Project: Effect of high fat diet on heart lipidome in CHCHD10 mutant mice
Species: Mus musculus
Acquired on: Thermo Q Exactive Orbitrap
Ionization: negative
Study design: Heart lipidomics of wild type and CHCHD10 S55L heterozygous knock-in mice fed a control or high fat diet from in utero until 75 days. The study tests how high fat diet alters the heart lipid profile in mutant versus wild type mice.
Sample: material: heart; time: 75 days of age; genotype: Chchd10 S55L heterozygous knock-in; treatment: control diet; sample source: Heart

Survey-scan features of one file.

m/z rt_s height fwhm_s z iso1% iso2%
866.6294 1183 1.5e5 18 - - -
200.9099 1183 4.6e4 9 - - -
795.6354 1184 2.9e5 10 - - -
826.5826 1184 1.8e5 7 - - -
676.5286 1185 3.3e5 11 1 45 -
1037.5874 1185 2.2e5 16 - - -
923.6459 1186 3.1e5 16 1 73 -
1357.8454 1186 1.3e5 6 - - -
740.5239 1186 9.2e4 18 - - -
1572.9350 1188 1.3e5 8 1 87 -
820.6194 1189 4.6e5 16 1 43 -
1557.1640 1189 3.5e5 13 - - -
1516.1647 1189 2.4e5 7 1 46 -
1235.7484 1189 1.7e5 25 - - -
235.9257 1189 9.1e4 9 - - -
1250.8186 1189 7.8e4 8 - - -
824.5412 1189 5.6e4 9 - - -
754.5674 1190 4.2e5 12 - - -
1553.2011 1190 2.4e5 9 1 91 -
249.9779 1190 1.7e5 24 - - -
1537.2043 1190 1.3e5 6 - - -
969.5853 1190 1.2e5 9 - - -
1527.1831 1190 1.2e5 9 - - -
1511.1889 1190 1.1e5 9 1 92 -
879.5484 1190 1.1e5 12 - - -
764.5243 1190 9.3e4 15 - - -
878.5340 1190 9.1e4 7 - - -
722.5135 1190 8.9e4 17 - - -
879.5954 1190 8.4e4 7 - - -
770.5311 1190 8.2e4 7 - - -
575.5377 1190 7.9e4 22 - - -
769.6199 1191 3.8e5 8 1 56 -
866.5906 1191 3.3e5 14 - - -
1579.2195 1191 2.5e5 6 - - -
843.6312 1191 2.4e5 9 - - -
887.5641 1191 1.9e5 15 - - -
881.6093 1191 1.7e5 21 - - -
868.6049 1191 1.6e5 16 1 86 -
1522.1225 1191 1.6e5 7 1 102 82
857.5658 1191 1.2e5 7 - - -
1590.1506 1191 1.2e5 7 - - -
930.5459 1191 1.1e5 12 - - -
1496.1040 1191 9.2e4 6 1 131 -
925.6559 1191 7.6e4 6 - - -
819.6155 1192 3.0e5 12 - - -
872.6523 1192 2.2e5 15 1 58 -
1237.7619 1192 9.9e4 22 - - -
772.5299 1192 9.0e4 12 - - -
1331.0963 1192 9.0e4 6 1 95 -
1547.1223 1192 7.1e4 6 - - -
596.5258 1193 3.4e5 9 1 45 -
535.5206 1193 2.1e5 10 1 48 -
1305.0830 1193 1.9e5 5 1 50 -
886.5569 1193 1.4e5 14 - - -
878.5895 1193 1.4e5 31 - - -
613.5159 1193 1.4e5 9 1 39 -
1263.0721 1193 1.3e5 7 - - -
799.6060 1193 8.4e4 8 - - -
847.6970 1193 8.2e4 10 - - -
796.5445 1193 7.5e4 15 - - -
822.6198 1193 6.7e4 12 - - -
1539.1259 1193 5.8e4 7 - - -
836.5428 1194 5.9e5 13 1 63 -
695.5038 1194 4.5e5 12 1 50 17
842.6287 1194 4.4e5 10 - - -
625.5530 1194 1.8e5 9 1 50 -
867.5957 1194 1.7e5 15 - - -
722.6054 1194 1.7e5 9 1 53 -
811.5304 1194 1.6e5 21 - - -
233.1543 1194 1.3e5 27 - - -
853.5313 1194 1.3e5 10 1 51 -
681.5216 1194 1.1e5 13 - - -
631.5233 1194 9.8e4 5 - - -
581.8977 1194 9.4e4 9 - - -
1542.1747 1194 8.6e4 6 - - -
852.5246 1194 7.3e4 9 - - -
862.7162 1194 6.9e4 6 - - -
609.5229 1194 6.6e4 6 - - -
581.1672 1194 6.1e4 6 - - -
894.6586 1194 6.0e4 6 - - -
848.5946 1196 4.4e5 14 - - -
868.6435 1196 3.2e5 8 - - -
896.6386 1196 2.0e5 12 - - -
760.5655 1196 9.4e4 7 - - -
965.6190 1196 9.2e4 10 - - -
988.5810 1196 8.5e4 10 - - -
848.6993 1196 8.1e4 7 - - -
713.5265 1196 7.5e4 7 - - -
675.5360 1196 6.9e4 10 - - -
649.9531 1196 6.7e4 16 - - -
904.5309 1196 6.2e4 8 - - -
297.2432 1196 5.6e4 27 - - -
913.6091 1196 5.0e4 10 - - -
862.5201 1196 4.8e4 8 - - -
1331.8190 1197 1.7e5 8 1 64 29
898.5818 1197 1.5e5 16 1 66 -
628.5526 1197 1.4e5 10 1 28 -
943.5986 1197 1.3e5 9 1 57 -
914.6194 1197 1.3e5 13 - - -
942.5848 1197 1.2e5 8 - - -
918.5830 1197 1.2e5 17 - - -
890.5645 1197 7.6e4 14 1 65 -
791.6024 1197 4.9e4 9 - - -
810.5281 1198 2.5e5 18 - - -
994.5982 1198 1.9e5 9 1 55 -
715.5481 1198 8.6e4 6 - - -
847.5798 1198 8.3e4 15 - - -
870.5643 1198 7.9e4 6 - - -
827.5172 1198 6.0e4 7 - - -
952.6251 1198 4.2e4 9 - - -
825.6072 1199 4.7e5 8 1 61 19
746.5133 1199 1.2e5 15 1 57 -
722.5503 1199 9.6e4 12 1 43 -
879.5944 1199 8.8e4 7 - - -
645.5420 1199 8.4e4 12 - - -
819.5360 1199 8.4e4 6 - - -
242.1758 1199 6.4e4 12 - - -
730.5390 1199 6.2e4 23 - - -
1135.7191 1199 5.9e4 13 - - -
861.5415 1200 2.2e5 8 - - -
1590.1851 1200 7.8e4 5 - - -
1561.2007 1200 6.0e4 6 - - -
851.5167 1200 5.1e4 7 - - -
786.5264 1201 3.9e5 9 1 48 -
622.5422 1201 2.0e5 10 - - -
912.5355 1201 1.5e5 5 1 48 -
1564.1659 1201 1.4e5 7 1 110 -
1199.7916 1201 1.3e5 9 1 68 38
790.5732 1201 9.7e4 14 - - -
612.5131 1201 5.5e4 5 - - -
855.5485 1201 5.0e4 6 - - -
231.0869 1201 4.9e4 12 - - -
407.2815 1201 4.3e4 16 - - -
639.5314 1203 1.7e5 8 1 37 -
803.5215 1203 1.7e5 15 1 79 -
1216.7831 1203 1.2e5 9 1 63 -
1506.1426 1203 9.7e4 10 1 76 -
918.6599 1203 8.3e4 8 - - -
715.5779 1203 7.5e4 7 - - -
906.6260 1203 6.7e4 22 - - -
1281.0823 1203 5.7e4 6 - - -
782.5706 1204 3.9e5 13 1 55 -
1558.1787 1204 2.7e5 8 1 72 37
767.6042 1204 1.5e5 9 1 56 -
1544.1020 1204 1.4e5 6 1 89 -
1488.0975 1204 1.3e5 10 1 93 -
766.5696 1204 1.2e5 33 1 52 -
585.5283 1204 8.0e4 7 - - -
1065.9945 1204 7.9e4 111 - - -
1486.0812 1204 6.6e4 6 1 93 -
602.5198 1204 6.4e4 7 - - -
1537.1029 1204 4.7e4 13 - - -
250.1445 1204 4.7e4 9 - - -
1161.7359 1205 4.7e5 23 - - -
1522.1211 1205 4.7e5 8 1 116 58
1464.1004 1205 4.2e5 7 1 67 39
788.5476 1205 2.2e5 28 1 52 -
815.5560 1205 2.0e5 14 - - -
1529.2014 1205 1.7e5 7 - - -
1496.1078 1205 1.3e5 8 - - -
1538.1122 1205 1.3e5 14 - - -
1520.1047 1205 1.2e5 13 1 105 -
1249.3089 1205 1.0e5 8 1 59 -
942.5022 1205 9.4e4 15 - - -
882.5338 1205 9.4e4 13 - - -
894.4834 1205 9.4e4 10 - - -
893.4896 1205 9.3e4 10 - - -
888.5711 1205 8.7e4 12 - - -
922.4389 1205 8.6e4 10 - - -
1247.3071 1205 8.3e4 6 1 94 -
874.5123 1206 4.0e5 12 1 56 28
842.5324 1206 2.2e5 13 1 70 -
745.0952 1206 2.1e5 8 1 44 -
1580.0830 1206 1.2e5 8 1 102 -
1575.0848 1206 9.7e4 9 1 75 -
473.2827 1206 8.8e4 68 1 32 -
920.4330 1206 7.5e4 8 - - -
1503.1826 1206 7.4e4 8 - - -
281.2482 1206 7.2e4 8 - - -
1567.1536 1206 7.1e4 7 - - -
1473.1124 1206 7.1e4 5 1 109 104
828.5748 1206 5.7e4 21 - - -
1472.1041 1206 4.8e4 10 - - -
234.0818 1206 4.2e4 9 - - -
828.5181 1207 4.3e5 12 - - -
1540.1315 1207 3.3e5 8 1 91 38
931.6387 1207 2.7e5 10 1 64 28
744.0336 1207 1.7e5 8 1 51 -
889.4815 1207 1.5e5 10 1 47 -
1178.7804 1207 1.4e5 9 1 70 -
610.5397 1207 6.9e4 6 - - -
1576.2468 1207 5.5e4 6 - - -
802.5136 1208 3.6e5 14 - - -
1498.1203 1208 3.4e5 9 1 92 46
868.6448 1208 2.6e5 10 - - -
948.5193 1208 1.3e5 15 1 76 -
1539.1183 1208 1.1e5 13 - - -
892.6403 1208 1.1e5 12 1 85 -
760.5683 1208 1.1e5 7 - - -
936.5835 1208 9.2e4 10 - - -
